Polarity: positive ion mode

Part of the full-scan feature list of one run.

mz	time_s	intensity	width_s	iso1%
114.966	674	9.1e0	4	-
521.317	675	1.1e1	4	-
153.984	675	2.6e1	8	-
100.008	677	1.0e1	7	-
256.908	677	1.6e1	4	-
149.948	677	1.3e1	6	-
129.040	677	7.3e0	5	-
128.976	679	9.4e0	6	-
260.895	679	8.9e0	6	-
188.996	679	7.1e0	4	-
100.510	680	4.9e1	4	-
153.980	680	2.4e1	3	-
114.973	680	8.1e0	4	-
155.989	680	7.1e0	3	-
112.960	681	1.1e1	3	-
110.523	681	1.7e1	7	-
154.991	682	3.1e1	4	-
101.073	683	2.5e1	7	-
147.976	683	1.6e1	10	-
109.021	683	6.8e0	6	-
124.951	683	5.1e0	5	-
139.988	684	3.3e1	5	-
165.982	685	2.1e1	6	-
110.517	685	1.6e1	4	-
300.892	685	5.8e0	5	-
201.011	686	2.1e1	5	-
109.516	686	6.1e0	4	-
126.977	687	1.0e1	4	-
183.972	687	1.0e1	3	-
101.507	688	1.0e1	3	-
128.971	688	1.4e1	6	-
113.966	689	3.7e1	9	-
156.983	689	2.2e1	5	-
139.991	689	3.5e1	4	-
128.950	690	2.2e1	4	-
102.090	690	6.1e0	4	-
128.955	691	3.0e1	4	-
100.014	691	1.8e1	7	-
145.948	692	2.2e1	5	-
140.953	692	2.0e1	4	-
139.025	692	1.5e1	4	-
101.073	693	2.4e1	3	-
142.999	693	9.1e0	4	-
165.989	693	2.4e1	7	-
147.975	693	1.9e1	6	-
188.968	693	1.1e1	6	-
112.521	694	4.0e1	11	-
144.993	695	2.2e1	4	-
111.523	695	6.1e1	29	-
201.009	695	1.8e1	5	-
182.975	696	7.0e1	3	-
159.965	696	2.8e1	3	-
125.971	696	1.7e1	3	-
102.032	696	1.0e1	4	-
257.899	696	5.1e0	4	-
159.971	698	2.5e1	12	-
102.516	698	6.1e0	4	-
143.963	698	5.3e1	6	-
115.964	699	1.5e1	5	-
101.011	699	8.1e0	3	-
113.970	700	4.3e1	10	-
149.953	700	1.2e1	5	-
166.011	701	1.3e1	6	-
145.947	702	3.0e1	9	-
172.974	702	2.5e1	3	-
126.966	703	1.5e1	4	-
259.874	703	7.1e0	4	-
159.966	703	2.4e1	5	-
110.516	704	1.6e1	4	-
111.521	705	7.0e1	8	-
112.521	705	4.0e1	5	-
157.996	705	1.8e1	7	-
187.963	705	1.4e1	7	-
188.979	705	1.3e1	7	-
139.989	706	4.0e1	6	-
172.980	706	2.8e1	3	-
156.990	706	1.6e1	4	-
101.014	706	7.1e0	7	-
166.988	707	1.3e1	7	-
149.949	707	1.5e1	5	-
115.960	707	1.0e1	5	-
108.961	707	6.1e0	6	-
128.956	708	2.9e1	5	-
101.063	708	1.9e1	7	-
196.002	708	2.9e1	5	-
144.987	709	2.2e1	7	-
258.916	709	1.9e1	4	-
110.516	709	1.6e1	4	-
154.986	710	5.8e1	4	-
101.075	710	2.1e1	7	-
101.046	710	1.1e1	5	-
101.508	710	9.1e0	6	-
158.010	710	2.1e1	3	-
140.950	710	2.0e1	3	-
256.911	710	1.5e1	5	-
128.942	710	1.0e1	5	-
236.940	711	1.6e1	5	-
174.950	711	7.7e0	4	-
621.418	711	7.1e0	4	-
616.604	711	4.1e0	4	-
113.018	711	3.4e1	8	-
145.959	711	2.5e1	3	-
100.013	712	1.3e1	3	-
282.943	712	1.5e1	4	-
112.952	712	7.1e0	7	-
199.988	713	1.4e1	6	-
130.965	713	4.3e1	3	-
102.508	713	1.1e1	4	-
110.520	714	1.6e1	6	-
511.387	714	6.1e0	3	-
125.972	715	1.8e1	10	-
159.972	716	2.3e1	7	-
533.359	716	2.1e1	3	-
130.970	717	4.9e1	7	-
112.518	719	4.1e1	16	-
117.972	719	9.1e0	5	-
142.977	719	2.4e1	4	-
128.956	720	2.0e1	5	-
149.949	720	1.6e1	4	-
114.973	720	5.6e0	5	-
100.013	720	2.4e1	5	-
147.988	720	7.1e0	5	-
154.981	721	4.8e1	3	-
402.298	721	2.5e1	3	-
115.980	721	9.5e0	5	-
101.508	722	1.2e1	5	-
140.955	722	2.7e1	9	-
183.980	724	1.3e1	4	-
115.959	724	1.1e1	6	-
335.291	724	3.2e1	5	-
533.412	724	1.8e1	3	-
112.968	724	1.2e1	4	-
137.974	724	1.1e1	4	-
245.878	724	8.5e0	5	-
402.280	725	2.7e1	4	-
101.075	725	2.4e1	3	-
139.025	725	1.5e1	3	-
200.002	725	8.1e0	4	-
130.965	726	4.6e1	8	-
196.001	726	3.2e1	3	-
140.957	726	3.1e1	4	-
171.992	726	1.9e1	5	-
190.981	726	1.4e1	5	-
113.017	726	3.9e1	12	-
366.300	726	1.3e1	7	-
160.971	726	8.0e0	4	-
127.976	726	5.7e0	4	-
145.951	727	2.7e1	6	-
148.963	727	1.0e1	3	-
140.994	728	3.8e1	6	-
143.966	728	6.0e1	4	-
274.862	728	2.4e1	8	-
144.983	728	2.1e1	4	-
101.073	729	2.5e1	7	-
124.969	729	1.0e1	3	-
449.313	729	7.1e0	3	-
159.971	729	2.2e1	7	-
322.320	729	1.1e1	3	-
415.315	730	4.2e1	4	-
282.914	730	2.5e1	8	-
110.517	730	1.4e1	2	-
101.011	731	9.1e0	6	-
112.519	731	3.8e1	6	-
402.296	731	3.1e1	4	-
459.334	731	2.8e1	7	-
102.030	731	1.4e1	7	-
423.323	731	1.4e1	3	-
291.901	731	1.1e1	5	-
155.977	732	1.3e1	7	-
101.507	732	1.1e1	5	-
143.960	732	5.8e1	7	-
306.886	733	1.1e1	4	-
103.507	733	7.1e0	4	-
100.021	734	1.3e1	5	-
130.969	735	3.9e1	5	-
286.909	735	1.9e1	4	-
201.014	735	1.2e1	5	-
224.976	735	7.1e0	5	-
126.968	736	1.7e1	7	-
100.510	737	6.1e1	59	-
165.988	737	4.3e1	6	-
115.960	737	1.5e1	6	-
101.508	737	1.0e1	6	-
143.962	737	5.7e1	9	-
114.022	737	9.9e0	4	-
154.975	738	7.1e1	7	-
145.956	738	2.9e1	5	-
112.967	738	1.2e1	5	-
102.512	738	8.4e0	3	-
161.973	739	1.1e1	4	-
496.352	739	7.1e1	5	-
115.969	739	1.5e1	3	-
114.017	739	1.4e1	4	-
112.522	740	4.8e1	8	-
139.989	740	4.1e1	6	-
124.958	740	1.3e1	5	-
144.984	740	1.8e1	4	-
125.967	741	2.2e1	6	-
166.982	741	1.3e1	4	-
108.018	742	1.0e1	5	-
